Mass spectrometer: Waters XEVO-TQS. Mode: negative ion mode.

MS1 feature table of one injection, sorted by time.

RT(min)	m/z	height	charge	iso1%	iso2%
5.99	172.532	1.8e6	-	-	-
5.99	399.027	1.7e6	-	-	-
5.99	478.851	1.6e6	-	-	-
5.99	232.647	1.6e6	-	-	-
5.99	255.694	1.6e6	-	-	-
5.99	179.959	1.5e6	-	-	-
5.99	179.895	1.4e6	-	-	-
5.99	233.224	1.2e6	-	-	-
5.99	59.914	1.1e6	-	-	-
5.99	220.932	9.1e5	-	-	-
6.04	255.438	4.2e6	-	-	-
6.04	255.630	2.4e6	-	-	-
6.04	232.839	1.9e6	-	-	-
6.04	175.157	1.8e6	-	-	-
6.04	174.581	1.5e6	-	-	-
6.04	135.783	1.4e6	-	-	-
6.04	118.561	1.2e6	-	-	-
6.04	200.701	9.8e5	-	-	-
6.08	210.625	3.6e6	-	-	-
6.08	146.795	2.7e6	-	-	-
6.08	146.667	2.0e6	-	-	-
6.08	121.378	1.8e6	-	-	-
6.08	174.837	1.8e6	-	-	-
6.08	233.160	1.8e6	-	-	-
6.08	216.322	1.5e6	-	-	-
6.08	173.300	1.4e6	-	-	-
6.08	200.958	1.4e6	-	-	-
6.08	136.808	1.2e6	-	-	-
6.08	217.475	1.2e6	-	-	-
6.12	450.237	3.7e6	-	-	-
6.12	283.478	2.8e6	-	-	-
6.12	477.827	2.1e6	-	-	-
6.12	150.573	1.9e6	-	-	-
6.12	478.595	1.8e6	-	-	-
6.12	116.448	1.7e6	-	-	-
6.12	179.831	1.4e6	-	-	-
6.12	169.203	1.0e6	-	-	-
6.12	136.616	8.8e5	-	-	-
6.17	450.302	3.7e6	-	-	-
6.17	451.262	1.9e6	-	-	-
